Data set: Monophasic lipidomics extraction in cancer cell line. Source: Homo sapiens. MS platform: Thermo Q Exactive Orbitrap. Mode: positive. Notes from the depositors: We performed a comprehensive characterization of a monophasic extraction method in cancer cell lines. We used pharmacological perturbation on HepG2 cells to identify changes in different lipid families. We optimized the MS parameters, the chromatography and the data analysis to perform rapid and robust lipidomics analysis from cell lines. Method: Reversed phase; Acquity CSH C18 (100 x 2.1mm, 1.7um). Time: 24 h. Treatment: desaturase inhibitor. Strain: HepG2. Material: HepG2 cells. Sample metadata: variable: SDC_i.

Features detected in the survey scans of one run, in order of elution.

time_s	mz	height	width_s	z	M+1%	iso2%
438	1025.4729	3.1e5	9	1	72	36
438	756.4615	2.5e5	5	1	55	-
439	822.5271	5.2e6	6	1	54	17
439	601.5189	3.3e6	11	-	-	-
439	844.5090	8.2e5	6	1	61	-
439	905.5141	7.1e5	8	1	52	-
439	899.5023	4.5e5	10	-	-	-
439	674.5549	3.6e5	5	1	34	-
439	830.4282	2.2e5	7	1	46	-
439	772.5142	1.4e6	6	1	36	10
439	898.4930	3.5e5	7	-	-	-
439	714.5434	2.1e5	6	1	51	-
440	866.4891	2.4e5	6	1	57	-
440	750.5076	2.6e6	4	1	50	-
440	771.5137	1.6e6	6	-	-	-
440	836.6352	1.0e6	6	1	55	15
440	313.2735	7.7e5	7	1	19	-
440	700.4907	5.4e5	5	1	40	-
440	676.4897	3.4e5	7	1	44	-
440	850.6478	3.0e5	7	1	62	-
440	793.4980	2.2e5	5	-	-	-
441	766.5589	2.2e6	8	1	45	-
441	852.5584	1.5e6	5	1	56	-
441	857.5135	8.0e5	4	-	-	-
441	749.5290	7.7e5	6	-	-	-
442	751.5662	1.5e6	18	-	-	-
442	954.6039	3.7e5	6	1	62	26
442	864.5544	2.3e5	6	1	54	-
442	848.5439	4.8e5	8	-	-	-
443	900.6009	5.6e6	5	1	49	13
443	860.6079	1.1e6	13	1	48	-
443	895.5289	9.6e5	5	1	57	23
443	613.5186	9.2e5	4	1	44	-
443	736.4882	8.4e5	7	1	37	-
443	933.5463	7.2e5	6	1	56	-
443	1020.5579	6.0e5	5	1	49	18
443	651.5336	5.3e5	6	1	46	-
443	536.5040	4.1e5	5	1	42	-
443	1046.6585	3.2e5	4	-	-	-
443	554.5147	2.1e5	5	-	-	-
444	890.5742	2.7e6	6	1	56	17
444	928.5904	2.4e6	6	1	51	17
444	873.5466	5.4e5	6	1	53	-
444	1024.6763	5.0e5	5	1	70	-
444	805.5516	4.9e5	12	-	-	-
444	854.4925	2.9e5	8	1	62	-
444	856.4454	1.9e5	7	-	-	-
445	909.5447	2.4e6	12	1	52	22
445	832.5122	1.2e6	7	1	57	-
445	662.4746	5.7e5	5	1	47	-
445	925.5159	3.0e5	10	-	-	-
446	725.5569	1.1e6	5	1	35	-
446	862.6531	9.6e5	8	1	61	20
446	880.4453	9.1e5	5	1	45	15
446	776.4645	5.2e5	5	1	45	-
446	676.5277	5.2e5	5	1	32	-
446	931.5269	4.5e5	10	-	-	-
446	782.4694	3.6e5	6	1	37	-
446	839.5029	3.4e5	8	1	32	-
446	819.5135	3.2e5	9	1	66	-
446	908.6100	3.2e5	7	1	53	-
446	265.1436	2.9e5	213	-	-	-
446	636.4958	2.8e5	6	1	39	-
446	762.5700	2.8e5	6	-	-	-
446	718.0343	2.3e5	5	-	-	-
446	972.4086	2.3e5	6	-	-	-
446	778.5928	2.1e5	5	-	-	-
446	921.5470	2.1e5	8	-	-	-
446	713.5560	1.9e5	4	-	-	-
447	760.4870	4.4e6	5	1	43	10
447	776.5209	3.5e6	7	1	55	-
447	882.6000	1.6e6	5	1	60	22
447	734.5325	1.6e6	5	1	45	10
447	825.6093	5.1e5	4	-	-	-
447	876.6653	4.8e5	7	1	59	-
447	597.4885	4.5e5	5	1	45	-
447	831.6006	2.9e5	5	-	-	-
447	1070.3852	2.9e5	5	-	-	-
447	1098.3848	2.3e5	5	-	-	-
447	839.6239	2.2e5	4	-	-	-
447	902.4278	2.2e5	4	-	-	-
447	1092.3701	2.0e5	4	-	-	-
449	778.5337	2.7e6	7	1	48	-
449	808.5107	1.4e6	6	-	-	-
449	668.5444	4.0e5	5	1	54	-
449	830.4895	4.0e5	6	1	52	-
449	869.6135	3.8e5	3	-	-	-
449	928.6328	3.7e5	4	1	65	-
449	1030.5734	3.3e5	4	1	50	-
449	932.5280	2.7e5	11	-	-	-
449	1008.5930	2.0e5	3	-	-	-
449	986.6068	4.8e6	4	1	51	21
449	686.5569	3.2e6	5	1	36	-
449	906.6502	2.3e6	4	1	53	21
449	770.4975	2.8e5	5	-	-	-
449	888.6390	2.7e5	3	-	-	-
449	816.5452	2.5e5	8	-	-	-
450	688.4914	5.4e6	5	1	39	11
450	748.5115	5.4e6	4	1	33	-
450	339.2890	4.6e6	8	1	22	-
450	1181.7512	4.0e6	4	1	64	28
450	775.5473	3.7e6	5	1	49	12
450	627.5343	3.6e6	10	1	38	10
450	887.5640	3.2e6	8	1	52	-
450	756.4963	1.3e6	6	-	-	-
450	866.5765	1.2e6	6	-	-	-
450	916.5876	1.2e6	14	1	48	-
450	757.4851	6.7e5	5	-	-	-
450	719.5877	6.6e5	2	-	-	-
450	563.5043	4.3e5	3	-	-	-
450	386.3777	4.1e5	9	-	-	-
450	726.5848	3.3e5	2	-	-	-
450	564.5350	2.0e5	3	-	-	-
450	639.5355	2.0e5	7	-	-	-
451	760.5136	3.9e6	4	1	44	18
451	797.5286	3.6e6	10	-	-	-
451	676.4902	2.6e6	5	1	46	-
451	690.5427	1.9e6	4	1	43	-
451	821.5899	1.4e6	17	-	-	-
451	800.5815	1.3e6	3	-	-	-
451	623.5049	1.1e6	5	-	-	-
451	791.5375	8.9e5	3	-	-	-
451	777.5854	6.6e5	7	-	-	-
451	716.5570	5.6e5	7	-	-	-
451	589.5198	5.3e5	5	-	-	-
451	849.5437	4.3e5	12	-	-	-
451	494.5661	3.6e5	12	-	-	-
451	838.5463	3.5e5	3	-	-	-
452	798.5283	3.6e6	9	1	45	-
452	367.3354	1.3e6	5	-	-	-
452	844.5813	8.5e5	4	-	-	-
452	782.6433	8.2e5	7	-	-	-
453	823.5333	4.4e6	5	1	50	-
453	750.5645	3.5e6	18	-	-	-
453	276.5818	1.1e6	5	-	-	-
453	429.3725	1.0e6	5	-	-	-
453	845.5147	8.5e5	6	-	-	-
453	834.5245	7.9e5	8	-	-	-
453	275.3523	4.6e5	5	-	-	-
454	805.9643	1.0e6	4	-	-	-
454	685.5692	8.8e5	4	-	-	-
455	828.5482	4.1e6	5	1	54	27
456	726.5081	4.2e6	4	1	33	-
456	883.5265	3.3e6	6	1	56	-
456	778.5346	3.0e6	6	-	-	-
457	721.5796	3.9e6	4	1	50	-
457	933.5487	2.8e6	5	1	58	-
457	520.5098	2.1e6	6	1	33	-
457	818.5889	1.6e6	5	-	-	-
458	707.5918	5.2e6	5	-	-	-
458	706.0421	4.2e6	6	-	-	-
458	844.6080	2.1e6	4	-	-	-
458	884.6011	1.6e6	5	-	-	-
459	826.4942	5.3e6	5	1	38	-
459	702.5105	3.2e6	6	-	-	-
459	707.0175	3.0e6	6	-	-	-
459	717.5312	1.8e6	4	2	97	-
459	793.6469	1.7e6	5	1	56	-
459	819.5908	1.6e6	6	-	-	-
459	272.9769	1.2e6	6	-	-	-
459	808.6593	8.0e5	7	-	-	-
459	739.5038	5.2e5	9	-	-	-
459	615.5355	5.1e5	11	-	-	-
459	271.7787	4.6e5	5	-	-	-
461	744.4937	2.1e6	5	1	42	-
461	866.5753	2.0e6	5	-	-	-
461	848.4808	7.9e5	5	-	-	-
461	551.5005	4.8e5	4	-	-	-
462	814.5387	2.7e6	5	1	47	-
462	804.5526	2.6e6	4	1	46	-
462	970.6090	1.9e6	4	-	-	-
462	890.6546	1.1e6	4	-	-	-
463	366.2636	9.2e5	5	-	-	-
464	698.5580	4.1e6	4	1	47	-
464	852.5134	3.2e6	10	-	-	-
464	811.5930	1.2e6	13	-	-	-
464	678.5448	1.1e6	4	-	-	-
464	526.4315	3.6e5	4	-	-	-
465	774.5258	1.8e6	7	-	-	-
465	874.4902	9.6e5	7	-	-	-
466	651.5354	5.2e6	5	1	34	18
466	770.5114	3.2e6	7	-	-	-
466	819.6615	1.9e6	10	-	-	-
466	733.0226	1.7e6	4	-	-	-
466	863.6811	1.5e6	15	-	-	-
466	845.6145	1.3e6	7	-	-	-
466	638.4747	1.0e6	20	-	-	-
466	847.6925	6.8e5	9	-	-	-
467	244.9386	3.1e6	6	-	-	-
467	833.6703	1.9e6	9	-	-	-
467	853.5108	1.8e6	9	-	-	-
467	880.6303	1.6e6	5	-	-	-
467	743.5453	1.6e6	11	2	129	-
467	243.9735	1.2e6	7	-	-	-
467	523.4722	8.9e5	11	-	-	-
467	243.9792	3.5e5	15	-	-	-
468	244.9451	7.2e5	4	-	-	-
469	862.5598	4.7e6	7	-	-	-
469	536.1659	3.5e6	5	1	36	33
469	510.4887	3.0e6	5	1	33	-
469	492.4769	2.2e6	5	-	-	-
470	892.5921	4.3e6	10	1	54	-
470	623.5020	3.9e6	5	-	-	-
470	804.5479	3.1e6	4	1	63	-
472	762.5797	5.7e6	6	-	-	-
472	759.6440	4.4e6	5	-	-	-
472	759.4997	4.0e6	4	-	-	-
472	909.5463	4.0e6	5	1	46	-
472	850.5595	2.7e6	6	1	51	-
473	653.5483	2.9e6	4	-	-	-
473	728.5266	2.5e6	8	1	66	-
474	918.6028	3.7e6	7	1	51	-
474	913.5761	1.6e6	7	-	-	-
474	830.5673	1.1e6	7	-	-	-
476	732.6606	5.5e6	7	1	47	-
476	733.0637	5.4e6	7	1	44	-
476	649.5213	2.5e6	5	-	-	-
476	748.5510	2.3e6	4	-	-	-
476	853.5117	1.5e6	7	-	-	-
476	842.5726	1.2e6	6	-	-	-
476	820.6639	1.1e6	5	-	-	-
476	551.5033	4.2e5	4	-	-	-
477	536.5034	1.6e6	5	1	40	-
477	518.4934	1.1e6	5	-	-	-
477	849.6678	6.5e5	8	-	-	-
478	727.5743	1.1e6	4	-	-	-
479	749.5313	5.7e6	4	-	-	-
479	682.5611	5.6e6	4	1	58	-
479	771.5105	1.4e6	8	-	-	-
479	800.5414	1.2e6	11	1	75	-
479	757.0555	1.2e6	10	-	-	-
481	864.6403	3.8e6	5	1	67	-
481	796.5226	2.4e6	6	1	48	-
481	764.5804	1.3e6	5	-	-	-
481	520.5088	1.2e6	5	-	-	-
481	761.1144	5.0e5	4	-	-	-
482	759.1151	4.0e6	8	-	-	-
482	834.5233	3.4e6	6	1	56	-
482	758.0081	3.0e6	10	1	45	-
482	769.5618	1.4e6	7	2	66	-
483	878.5300	3.3e6	7	1	38	-
483	549.4876	3.1e6	7	1	35	-
483	845.6735	1.6e6	6	1	51	-
483	816.5885	1.5e6	6	1	49	-
483	802.6065	1.5e6	5	-	-	-
483	729.5269	1.3e6	7	-	-	-
483	859.6868	1.1e6	6	-	-	-
483	758.0472	9.7e5	4	1	69	-
483	889.7006	8.2e5	11	-	-	-
484	712.4883	1.9e6	6	1	36	-
484	871.6309	9.8e5	6	-	-	-
484	549.4572	5.0e5	6	-	-	-
485	860.5402	1.6e6	5	-	-	-
486	690.5408	3.8e6	4	1	55	-
486	827.6295	2.2e6	4	1	63	-
486	842.5665	1.7e6	4	1	42	-
486	842.6459	1.0e6	4	-	-	-
486	778.4747	7.6e5	4	-	-	-
487	846.6018	3.2e6	6	1	43	-
487	826.5544	1.2e6	9	-	-	-
487	789.5976	7.5e5	11	-	-	-
488	778.5930	3.1e6	5	-	-	-
488	732.4997	2.3e6	5	-	-	-
488	749.6148	6.2e5	4	-	-	-
488	641.5495	4.4e5	5	-	-	-
489	750.5281	5.5e6	7	1	52	10
489	754.5388	3.6e6	9	-	-	-
489	732.6215	3.2e6	4	1	43	-
489	732.6082	2.7e6	6	-	-	-
489	885.5432	2.2e6	5	1	42	-
489	733.4889	1.7e6	5	-	-	-
489	792.5860	1.6e6	5	-	-	-
489	732.6413	1.2e6	4	-	-	-
489	758.0181	1.1e6	4	-	-	-
489	575.4777	1.1e6	5	-	-	-
489	919.6108	9.7e5	7	-	-	-
490	816.5504	2.3e6	11	1	71	-
490	777.5450	7.4e5	4	-	-	-
491	625.5191	4.4e6	6	1	43	-
491	512.5039	2.8e6	5	1	37	-
491	956.6191	2.3e6	4	1	65	-
491	591.5348	9.6e5	10	1	35	-
491	804.4881	8.1e5	4	-	-	-
491	759.1041	7.6e5	7	-	-	-
491	338.3414	4.8e5	10	-	-	-
492	853.6400	2.2e6	6	-	-	-
492	868.5923	1.9e6	9	1	55	-
492	818.6058	1.6e6	5	-	-	-
492	712.4886	1.3e6	6	-	-	-
492	693.5192	1.1e6	6	-	-	-
492	867.6551	9.6e5	4	-	-	-
493	678.5071	3.2e6	7	1	47	-
493	830.5617	8.4e5	5	-	-	-
494	692.5569	3.9e6	6	1	43	-
494	913.5832	2.2e6	5	1	55	-
494	653.5520	2.1e6	6	-	-	-
494	743.6101	1.9e6	8	1	75	-
494	654.5526	1.5e6	4	-	-	-
494	822.5354	1.1e6	8	-	-	-
494	886.6321	1.0e6	7	-	-	-
494	871.6867	7.2e5	17	1	86	-
494	915.7125	6.4e5	12	-	-	-
495	794.5896	3.2e6	6	1	40	-
495	749.5318	1.7e6	4	-	-	-
495	904.5402	1.5e6	8	1	80	-
495	851.5606	1.2e6	8	-	-	-
495	777.5675	1.1e6	9	-	-	-
495	833.6750	9.5e5	7	-	-	-
495	790.6020	8.7e5	8	-	-	-
495	847.6863	7.2e5	7	-	-	-
495	897.6401	6.5e5	11	-	-	-
495	786.1515	6.1e5	8	-	-	-
495	339.2890	5.5e5	8	-	-	-
496	866.5314	2.5e6	6	1	50	-
496	746.0288	1.6e6	5	-	-	-
496	856.5818	7.9e5	11	-	-	-
496	877.6980	7.8e5	4	-	-	-
496	341.3046	7.5e5	8	-	-	-
496	877.5759	6.5e5	17	-	-	-
497	738.5057	5.1e6	7	1	46	-
497	575.5046	2.8e6	7	1	49	-
497	747.1050	1.6e6	7	-	-	-
497	803.6230	1.2e6	8	-	-	-
497	883.5977	4.3e5	4	-	-	-
497	482.4053	3.9e5	7	-	-	-
498	792.5882	3.7e6	6	1	63	-
498	705.5251	2.5e6	10	-	-	-
498	911.5638	2.5e6	11	1	60	-
498	604.5379	1.9e6	5	-	-	-
499	859.6878	5.8e5	11	-	-	-
499	816.6229	4.3e5	11	-	-	-
501	524.5039	4.4e6	6	1	40	10
501	506.4933	2.8e6	6	1	43	-
501	750.5048	9.7e5	5	1	56	-
501	540.5343	6.3e5	4	-	-	-
501	274.2737	2.6e5	16	-	-	-
502	932.6224	4.9e6	7	1	60	16
502	794.5627	4.6e6	12	1	48	-
502	716.5574	4.4e6	5	1	44	-
502	804.5523	3.3e6	6	1	45	-
502	832.5808	3.1e6	10	1	57	-
502	601.5195	1.9e6	7	1	41	-
502	774.5466	1.9e6	5	1	71	-
502	774.5377	1.8e6	5	1	76	-
502	829.6453	1.2e6	7	1	65	-
502	892.5454	1.2e6	6	1	57	-
502	818.6044	1.1e6	4	1	35	-
502	724.5694	1.0e6	4	-	-	-
502	601.4929	8.9e5	6	-	-	-
502	930.5560	6.5e5	9	-	-	-
502	884.4764	6.2e5	4	1	63	-
502	656.5714	6.0e5	9	-	-	-
502	772.0334	5.2e5	6	-	-	-
502	848.5529	3.9e5	9	-	-	-
502	810.0085	3.8e5	4	-	-	-
502	885.6417	3.7e5	6	-	-	-
502	564.5353	3.0e5	11	-	-	-
502	424.3634	2.6e5	7	-	-	-
503	864.5739	5.6e6	6	1	52	17
503	894.6067	2.5e6	13	-	-	-
503	1040.6569	9.0e5	5	1	56	-
503	780.4937	6.1e5	5	-	-	-
503	843.6550	5.9e5	5	-	-	-
503	960.6944	4.9e5	6	-	-	-
503	1121.9983	2.9e5	12	-	-	-
503	860.6868	2.1e5	9	-	-	-
504	762.5640	2.0e6	4	1	55	-
504	1014.6373	2.0e6	5	1	56	19
504	934.6820	1.1e6	4	-	-	-
504	888.6429	7.3e5	5	-	-	-
504	618.5554	3.4e5	10	-	-	-
504	878.5830	3.3e5	9	-	-	-
505	630.5090	3.5e6	5	1	41	10
505	768.5898	2.2e6	9	1	47	-
505	848.6172	1.5e6	14	1	56	20
505	928.6338	1.4e6	5	1	55	-
505	860.5411	1.2e6	6	1	54	-
505	804.6136	1.1e6	7	1	58	-
505	554.5150	8.3e5	4	-	-	-
505	536.5032	7.8e5	5	1	45	-
505	392.2873	7.6e5	21	-	-	-
505	265.1432	3.2e5	13	-	-	-
505	842.6437	3.2e5	7	-	-	-
505	614.4820	2.6e5	10	-	-	-
505	653.5505	2.5e5	5	-	-	-
505	468.3889	2.0e5	6	-	-	-
506	776.5446	3.6e6	9	1	48	-
506	744.5901	3.0e6	6	1	45	-
506	837.5455	2.2e6	7	-	-	-
506	678.5067	1.5e6	5	1	39	-
506	743.5751	1.5e6	4	-	-	-
506	354.2847	1.1e6	30	1	21	-
506	703.5738	8.6e5	11	-	-	-
506	853.6400	7.4e5	5	1	70	-
506	269.0992	6.6e5	20	-	-	-
506	338.3415	4.1e5	14	1	18	-
506	613.5202	3.6e5	6	-	-	-
506	626.5236	2.7e5	7	-	-	-
506	750.5464	2.6e5	4	-	-	-
506	708.5449	2.1e5	9	-	-	-
